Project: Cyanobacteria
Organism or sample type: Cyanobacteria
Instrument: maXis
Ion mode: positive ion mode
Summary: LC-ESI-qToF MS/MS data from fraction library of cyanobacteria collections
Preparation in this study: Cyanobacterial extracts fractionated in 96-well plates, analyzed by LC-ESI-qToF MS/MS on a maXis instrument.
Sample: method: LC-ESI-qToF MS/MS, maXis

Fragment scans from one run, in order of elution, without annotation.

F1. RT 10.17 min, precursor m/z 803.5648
• 226.9500 68
• 258.9030 21
• 301.1376 103
• 302.1355 34
• 362.9340 33
• 410.4707 51
• 411.4743 26
• 413.0461 21
• 413.2635 999
• 414.2657 318
• 415.2706 99
• 416.2825 32
• 447.9201 20
• 669.1976 23

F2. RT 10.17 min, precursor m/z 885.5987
• 158.9641 75
• 226.9503 136
• 362.9265 80
• 385.0405 53
• 413.2641 137
• 414.2705 50
• 493.4337 81
• 494.5626 999
• 495.2947 390
• 495.5661 503
• 496.3013 157
• 496.5711 70
• 497.3002 78
• 497.5763 64
• 498.9174 60
• 544.7481 48
• 690.1454 47
• 823.5365 54

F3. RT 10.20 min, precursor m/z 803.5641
• 135.9857 85
• 158.9612 87
• 226.9514 170
• 301.1298 194
• 362.9296 135
• 413.1813 106
• 413.2639 999
• 414.2694 286
• 415.2669 92
• 416.2782 85
• 422.2488 83
• 430.9146 88
• 446.2159 71
• 522.6050 100
• 599.9797 71
• 668.8756 73
• 760.7836 88
• 803.5557 77

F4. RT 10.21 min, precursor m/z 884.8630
• 226.9533 173
• 289.9071 96
• 388.8582 102
• 407.9666 100
• 413.2647 129
• 451.3695 149
• 452.8202 102
• 453.3622 117
• 471.3716 111
• 494.5611 999
• 495.2975 209
• 495.5643 243
• 498.9159 119
• 501.3399 94
• 544.5302 94
• 578.8347 92
• 649.6989 111
• 881.5822 94

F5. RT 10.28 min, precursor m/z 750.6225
• 298.9153 83
• 301.1329 92
• 301.2150 76
• 330.8915 77
• 360.3214 79
• 361.3224 133
• 362.9246 113
• 383.1710 72
• 413.2618 999
• 413.6818 79
• 414.2664 260
• 415.2726 110
• 455.2362 70
• 709.3759 307
• 710.3784 178
• 711.3708 206
• 712.3795 110
• 746.8172 99

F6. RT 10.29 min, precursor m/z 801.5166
• 158.9623 268
• 217.1548 277
• 226.9473 999
• 266.9615 234
• 355.2759 272
• 362.9327 411
• 385.1767 258
• 411.1721 296
• 434.8354 311
• 461.4026 229
• 465.4171 244
• 466.5333 483
• 495.2719 244
• 554.0828 234
• 657.7638 220
• 715.0935 249
• 799.2641 311
• 799.4959 301

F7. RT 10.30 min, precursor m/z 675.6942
• 107.0811 111
• 142.1205 124
• 149.1264 109
• 158.9597 193
• 226.9487 293
• 243.9460 105
• 335.1708 103
• 338.3382 999
• 339.3408 171
• 392.2206 122
• 407.2424 107
• 510.1929 160
• 638.5338 103
• 642.2838 133
• 644.2961 130
• 672.5529 113
• 672.6448 105
• 673.2943 327

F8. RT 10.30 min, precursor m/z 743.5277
• 109.0987 745
• 226.9453 999
• 253.8640 829
• 264.9198 728
• 302.1627 813
• 345.8253 711
• 357.1580 762
• 363.9154 762
• 421.2057 762
• 466.5173 745
• 472.8996 864
• 486.3052 745
• 582.7044 711
• 653.0758 779
• 697.8419 711
• 728.8004 864
• 740.5126 779
• 741.2874 711

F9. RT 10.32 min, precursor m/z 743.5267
• 200.9448 427
• 212.1057 446
• 226.9440 999
• 231.1631 436
• 233.0098 485
• 289.1489 417
• 336.9275 407
• 386.2648 417
• 487.8268 407
• 488.2357 466
• 552.8065 524
• 606.7423 417
• 633.2809 427
• 677.3851 475
• 705.7748 417
• 723.1189 427
• 730.5234 417
• 741.4526 747

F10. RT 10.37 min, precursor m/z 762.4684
• 175.1470 466
• 220.9375 466
• 226.9480 999
• 227.9598 500
• 320.8713 511
• 335.2731 522
• 344.2359 477
• 409.8619 500
• 424.2426 488
• 446.2070 477
• 460.2234 732
• 488.8547 744
• 522.5885 566
• 570.0135 500
• 703.8653 522
• 734.3677 566
• 745.8689 488
• 760.8102 522

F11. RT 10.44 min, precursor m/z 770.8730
• 158.9594 197
• 226.9495 999
• 227.9531 107
• 228.9459 101
• 236.0964 93
• 320.8632 107
• 362.9199 249
• 362.9594 101
• 430.9124 255
• 498.8992 306
• 556.8823 101
• 566.8906 129
• 611.9323 93
• 634.8669 210
• 644.3195 90
• 754.6223 111
• 767.5065 726
• 768.5133 261

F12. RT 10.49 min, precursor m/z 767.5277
• 158.9634 337
• 226.9493 851
• 294.9347 114
• 362.9221 329
• 430.9137 477
• 431.9075 90
• 461.2204 120
• 498.9046 280
• 499.9014 122
• 523.5937 106
• 561.1255 94
• 566.8883 371
• 567.9023 93
• 634.8781 454
• 763.4529 291
• 764.4471 805
• 765.4488 559
• 765.5408 999

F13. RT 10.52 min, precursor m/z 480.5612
• 144.1378 578
• 197.0419 452
• 222.0280 389
• 226.9563 452
• 227.9602 526
• 228.2368 463
• 228.2759 463
• 242.2818 494
• 256.2641 652
• 256.3062 999
• 373.0748 389
• 393.1841 421
• 394.2504 463
• 404.7851 421
• 418.9713 442
• 466.1920 515
• 478.2420 442
• 478.7296 410

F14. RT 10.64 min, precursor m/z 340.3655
• 99.1034 162
• 121.1016 217
• 170.1588 162
• 182.8981 191
• 211.0351 157
• 219.2119 187
• 224.0388 166
• 226.2099 162
• 239.2348 225
• 240.2254 174
• 254.2372 187
• 271.3227 191
• 301.9883 221
• 304.2992 162
• 321.3111 370
• 322.3092 166
• 337.8603 170
• 338.3371 999

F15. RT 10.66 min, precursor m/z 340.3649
• 97.0972 104
• 111.0800 109
• 111.1135 131
• 128.1045 104
• 135.0002 95
• 135.0539 162
• 139.1541 100
• 149.1384 93
• 167.1377 93
• 184.1850 95
• 192.1876 102
• 241.2287 95
• 279.1895 93
• 297.9870 95
• 303.3009 169
• 321.3075 187
• 338.1117 115
• 338.3380 999

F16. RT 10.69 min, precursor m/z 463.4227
• 99.0167 184
• 122.0569 180
• 158.9621 467
• 159.9753 226
• 215.8897 241
• 226.9502 999
• 227.9551 184
• 242.2772 356
• 270.3137 360
• 364.2688 180
• 377.3265 207
• 410.3091 184
• 430.8960 184
• 446.1564 207
• 460.3238 191
• 460.7766 214
• 461.2922 233
• 461.3965 264

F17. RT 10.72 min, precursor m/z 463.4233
• 82.0170 465
• 118.0942 454
• 184.8887 896
• 226.9500 999
• 228.8988 443
• 242.2841 443
• 243.2897 590
• 246.1230 477
• 275.8746 568
• 284.8125 681
• 322.2210 613
• 350.2934 624
• 362.3423 624
• 363.3280 488
• 413.0238 613
• 460.7798 511
• 461.3419 534
• 461.3982 613

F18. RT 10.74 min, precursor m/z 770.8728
• 108.0803 76
• 158.9612 172
• 185.1344 145
• 226.9481 999
• 294.9346 114
• 362.9240 369
• 430.9108 537
• 431.9025 109
• 498.8957 554
• 499.8933 75
• 566.8884 527
• 567.9014 82
• 573.2773 78
• 634.8665 314
• 702.8685 123
• 714.7206 90
• 767.5054 184
• 768.5257 90

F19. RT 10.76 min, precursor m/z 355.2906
• 166.0587 441
• 190.9039 367
• 226.9532 683
• 228.0376 323
• 246.7753 389
• 252.2427 323
• 267.9084 411
• 282.3546 338
• 284.2885 999
• 284.8115 352
• 285.3072 477
• 285.8019 323
• 312.3216 448
• 328.2575 316
• 335.8596 323
• 336.3304 477
• 344.4237 345
• 352.7814 316

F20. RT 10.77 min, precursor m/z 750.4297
• 90.9733 89
• 158.9607 140
• 226.9502 246
• 245.0960 78
• 423.4715 91
• 439.5170 85
• 494.5652 182
• 583.8433 82
• 635.8503 88
• 694.3254 78
• 709.3765 999
• 709.5188 78
• 710.3809 180
• 711.3712 382
• 712.3823 265
• 746.8317 135
• 747.6517 95
• 748.5827 112

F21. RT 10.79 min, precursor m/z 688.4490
• 200.9536 351
• 226.9500 503
• 230.9245 345
• 275.8885 260
• 294.9372 424
• 320.8691 260
• 340.2788 291
• 450.2712 272
• 462.2167 266
• 494.5902 309
• 532.7983 272
• 598.5735 309
• 670.4210 351
• 684.6196 315
• 685.4476 999
• 685.5200 266
• 686.4387 963
• 686.5969 351

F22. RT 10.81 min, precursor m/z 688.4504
• 158.9630 493
• 226.9516 754
• 252.8755 216
• 291.1259 232
• 362.9320 286
• 404.2695 228
• 417.9013 269
• 430.9207 253
• 432.2275 443
• 448.7477 253
• 460.2253 361
• 584.9774 224
• 670.4329 220
• 684.6044 278
• 685.4382 999
• 685.6552 286
• 686.2891 327
• 686.4339 995

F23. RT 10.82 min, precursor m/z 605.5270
• 158.9667 331
• 226.9536 395
• 270.3066 286
• 284.8434 388
• 285.2971 274
• 301.1892 248
• 336.0877 331
• 351.1441 318
• 361.0712 255
• 383.1967 293
• 432.9180 344
• 442.0603 248
• 462.1663 312
• 463.2109 293
• 539.8553 344
• 591.8140 293
• 600.0547 248
• 603.4127 999

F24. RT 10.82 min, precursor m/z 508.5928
• 116.9789 433
• 158.9680 488
• 226.9548 622
• 242.2916 389
• 256.2559 999
• 271.3188 444
• 284.3431 566
• 306.8977 977
• 341.2157 544
• 425.3068 411
• 443.3349 544
• 447.7947 533
• 453.7708 400
• 464.0424 511
• 489.3365 389
• 506.5255 344
• 506.5576 533

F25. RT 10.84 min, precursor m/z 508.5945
• 158.9603 361
• 195.0939 368
• 270.3128 999
• 306.8983 744
• 316.8063 390
• 325.3265 340
• 371.1702 574
• 440.1625 708
• 441.3067 368
• 453.7883 460
• 481.1763 425
• 490.5210 361
• 499.3595 475
• 505.2479 347
• 505.3642 354
• 505.8178 390
• 506.4009 368
• 506.5613 524

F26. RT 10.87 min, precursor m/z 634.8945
• 123.8913 104
• 142.0780 100
• 151.0262 110
• 156.9837 104
• 158.9608 461
• 194.0386 118
• 226.9480 999
• 278.2898 90
• 301.7067 98
• 362.9275 879
• 430.9152 335
• 432.9058 144
• 493.5578 90
• 494.5481 92
• 566.8708 90
• 604.4050 92
• 618.6048 110
• 619.6417 94

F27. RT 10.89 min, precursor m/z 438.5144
• 129.9996 538
• 145.8536 589
• 214.2669 551
• 215.2596 551
• 242.2890 999
• 282.3117 461
• 301.1721 896
• 302.1803 833
• 329.8938 846
• 346.8048 397
• 354.1892 500
• 360.3252 512
• 369.0895 487
• 369.4145 627
• 371.1646 833
• 400.6862 525
• 417.9812 461
• 431.9355 577

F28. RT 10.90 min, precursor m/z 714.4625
• 165.0117 707
• 226.9483 963
• 256.9594 999
• 367.8983 524
• 371.1646 524
• 389.8516 548
• 424.2632 780
• 430.8916 573
• 432.2193 780
• 460.2134 865
• 464.2079 561
• 507.1292 561
• 522.5971 609
• 562.3555 548
• 583.8685 780
• 645.7067 609
• 711.1027 561
• 712.6959 719

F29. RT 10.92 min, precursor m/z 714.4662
• 147.0390 294
• 150.9065 375
• 192.0946 281
• 226.9490 999
• 230.9271 331
• 320.8650 381
• 430.9111 375
• 434.2312 400
• 442.8815 406
• 443.0478 287
• 447.8958 300
• 460.2241 431
• 513.3826 350
• 538.5974 350
• 579.4007 306
• 687.2426 325
• 710.7062 344
• 711.4547 356

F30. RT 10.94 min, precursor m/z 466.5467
• 214.2498 174
• 226.9497 328
• 242.2823 999
• 243.2853 219
• 270.3029 219
• 301.1749 174
• 304.9205 234
• 306.1974 189
• 324.2645 199
• 336.9415 194
• 360.3825 219
• 364.2887 194
• 369.8295 273
• 397.0933 199
• 464.5108 184
• 464.5390 393
